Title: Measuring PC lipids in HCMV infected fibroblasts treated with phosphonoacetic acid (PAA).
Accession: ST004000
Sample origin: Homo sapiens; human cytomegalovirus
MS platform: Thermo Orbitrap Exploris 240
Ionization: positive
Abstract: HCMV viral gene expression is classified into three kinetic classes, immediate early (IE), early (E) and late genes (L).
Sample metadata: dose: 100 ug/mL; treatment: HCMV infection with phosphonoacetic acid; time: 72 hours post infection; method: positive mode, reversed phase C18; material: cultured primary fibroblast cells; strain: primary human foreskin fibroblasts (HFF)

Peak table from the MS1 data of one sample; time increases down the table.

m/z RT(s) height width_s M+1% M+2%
764.728 774 7.3e5 6 59 -
806.775 774 5.6e5 6 67 18
727.636 774 4.7e5 7 45 -
918.848 774 4.2e5 8 75 -
778.744 774 4.2e5 6 54 -
792.759 774 3.0e5 7 60 -
1002.938 774 2.3e5 13 75 -
1944.521 774 1.6e5 4 - -
550.410 774 7.3e4 26 - -
691.405 774 6.6e4 18 - -
912.837 774 6.6e4 6 - -
533.439 775 7.4e4 17 - -
821.191 775 7.1e4 8 - -
760.821 775 6.8e4 12 - -
237.196 775 6.5e4 13 - -
536.165 776 8.9e4 17 - -
805.550 777 1.7e5 65 - -
1007.882 777 8.9e4 9 - -
685.435 777 8.0e4 18 - -
640.662 777 7.8e4 11 - -
760.697 777 7.0e4 5 - -
753.568 777 6.1e4 5 - -
964.926 778 8.6e5 6 55 24
922.879 778 7.1e5 6 63 22
950.907 778 4.9e5 9 71 18
936.895 778 4.4e5 6 63 25
885.788 778 1.9e5 6 53 -
798.712 778 1.5e5 5 - -
592.457 778 9.7e4 32 - -
610.625 778 8.5e4 23 - -
889.839 778 8.0e4 16 - -
217.107 778 6.9e4 7 - -
1026.941 779 2.3e5 13 59 -
944.864 779 2.3e5 8 75 -
702.863 779 1.4e5 45 - -
961.819 779 1.0e5 13 - -
956.864 780 6.9e5 12 86 -
1040.957 780 2.6e5 12 79 45
752.728 780 1.1e5 8 75 -
888.838 780 8.4e4 11 - -
710.681 781 2.4e5 6 48 -
1052.957 781 9.9e4 15 - -
700.253 781 8.3e4 13 - -
982.878 782 2.7e5 9 83 -
927.778 782 1.6e5 5 - -
379.916 782 1.1e5 40 - -
591.436 782 9.9e4 17 - -
547.418 782 7.3e4 29 - -
368.871 782 6.9e4 9 - -
682.486 782 6.5e4 11 - -
262.152 782 6.4e4 5 - -
804.759 783 5.9e5 6 64 -
753.652 783 5.6e5 6 56 -
818.775 783 5.3e5 6 73 20
911.803 783 3.6e5 7 63 -
769.626 783 1.5e5 6 - -
1066.974 783 1.5e5 7 46 -
489.313 783 1.0e5 35 - -
394.346 783 9.6e4 24 - -
221.117 783 9.1e4 58 - -
295.190 783 6.8e4 13 - -
208.206 783 6.7e4 10 - -
488.872 784 1.0e5 38 - -
1025.931 784 1.0e5 8 - -
582.862 784 9.2e4 47 - -
545.439 784 8.1e4 30 - -
251.164 784 7.3e4 12 - -
871.647 785 1.7e5 11 51 -
324.247 785 7.6e4 7 - -
974.911 786 8.5e5 7 75 -
1002.942 786 6.4e5 7 70 20
988.926 786 5.7e5 7 58 -
937.820 786 2.5e5 6 85 -
953.793 786 1.7e5 4 - -
736.697 787 1.3e5 4 - -
240.232 787 9.1e4 40 - -
895.851 787 7.4e4 6 - -
719.436 787 6.7e4 8 - -
908.898 787 6.5e4 6 - -
908.260 788 8.8e4 7 - -
533.402 788 8.8e4 12 - -
237.196 788 6.8e4 8 - -
485.467 788 6.8e4 13 - -
762.220 788 6.1e4 12 - -
816.759 789 5.3e5 6 58 -
858.806 789 4.5e5 6 68 23
1042.973 789 4.1e5 10 67 32
723.530 789 2.8e5 360 - -
844.790 789 2.8e5 5 75 -
922.915 789 1.6e5 5 - -
839.825 789 1.6e5 4 - -
838.821 789 1.5e5 6 - -
963.834 789 1.3e5 8 59 -
880.869 789 1.0e5 6 63 -
517.447 789 1.0e5 10 - -
1000.926 790 3.5e5 8 97 -
1028.957 790 2.9e5 10 65 -
779.667 790 2.6e5 5 49 -
830.775 790 2.5e5 6 77 -
703.636 790 1.6e5 5 - -
970.880 790 1.2e5 10 - -
526.431 790 1.0e5 31 - -
230.211 790 1.0e5 69 - -
906.259 790 9.3e4 6 - -
1014.942 791 2.4e5 8 74 -
1008.895 791 1.1e5 11 - -
687.202 791 8.1e4 37 - -
783.776 791 8.0e4 6 - -
920.864 792 1.6e5 6 64 -
300.072 792 9.6e4 76 - -
354.894 792 6.4e4 20 - -
864.838 793 3.9e5 5 54 -
906.884 793 1.5e5 7 53 -
934.916 793 1.4e5 5 85 -
920.901 793 1.3e5 6 68 -
894.827 793 1.2e5 5 - -
453.478 793 6.8e4 29 - -
1092.988 793 6.1e4 5 - -
780.759 794 7.0e5 5 54 24
794.774 794 5.6e5 5 61 -
948.931 794 2.4e5 8 65 -
745.626 794 2.0e5 7 55 -
1026.942 794 1.4e5 13 - -
1119.929 794 1.3e5 5 101 -
497.381 794 6.9e4 13 - -
800.727 795 2.5e5 6 70 -
946.880 795 2.4e5 9 63 -
762.713 795 2.0e5 7 62 -
1055.798 795 1.5e5 4 72 -
986.901 795 1.2e5 6 - -
238.103 795 8.4e4 18 - -
1054.973 795 7.7e4 13 - -
238.167 795 6.3e4 8 - -
890.853 796 1.6e5 7 50 -
562.446 796 1.1e5 35 - -
842.774 796 1.1e5 5 - -
1030.970 796 9.9e4 13 - -
531.462 796 9.0e4 103 - -
960.930 796 6.9e4 5 - -
266.223 796 6.2e4 14 - -
1068.989 797 1.7e5 11 65 -
251.164 797 7.8e4 36 - -
211.193 797 7.2e4 36 - -
355.070 797 6.8e4 13 - -
471.224 797 6.4e4 19 - -
207.186 797 6.2e4 8 - -
1027.946 798 7.7e4 9 - -
932.900 798 6.1e4 4 - -
984.895 799 3.0e5 11 83 -
920.842 799 1.7e5 5 76 -
970.857 799 1.4e5 5 76 -
1012.913 799 8.0e4 10 - -
468.005 799 6.9e4 29 - -
834.806 800 5.2e5 7 73 25
756.671 800 2.9e5 6 24 -
596.609 800 9.7e4 26 - -
610.624 800 7.1e4 13 - -
298.211 800 6.1e4 6 - -
792.759 801 7.8e5 6 52 -
908.864 801 7.3e5 6 59 15
992.956 801 4.3e5 6 53 26
755.667 801 3.7e5 7 - -
806.775 801 3.6e5 7 - -
820.790 801 3.1e5 7 78 -
807.778 801 3.0e5 5 - -
964.927 801 2.2e5 6 64 -
419.316 801 1.3e5 18 - -
771.641 801 1.3e5 4 - -
536.165 801 6.6e4 11 - -
950.910 802 3.4e5 6 70 33
978.939 802 2.4e5 9 72 -
972.897 802 1.6e5 7 - -
520.436 802 7.2e4 15 - -
826.744 803 1.6e5 5 - -
827.747 803 1.4e5 3 - -
1011.914 804 1.4e5 10 - -
990.942 805 2.4e5 7 79 -
1092.307 805 1.4e5 4 - -
939.835 805 1.1e5 6 92 -
907.260 805 9.3e4 50 - -
838.838 805 7.8e4 13 - -
691.405 805 7.3e4 5 - -
1018.973 806 5.3e5 8 83 31
976.926 806 5.1e5 7 63 -
872.650 806 1.1e5 23 - -
575.175 806 9.8e4 19 - -
443.220 806 8.1e4 36 - -
1010.911 807 1.7e5 10 - -
651.866 807 9.3e4 14 - -
1092.806 807 8.8e4 6 - -
550.410 807 7.2e4 24 - -
846.806 808 5.2e5 6 70 34
738.712 808 2.0e5 6 66 -
626.282 808 7.8e4 13 - -
860.822 809 7.6e5 6 67 23
1002.942 809 7.3e5 7 75 -
832.790 809 6.5e5 6 55 -
1030.973 809 5.6e5 7 66 30
781.683 809 4.9e5 6 65 22
1016.958 809 4.8e5 7 63 -
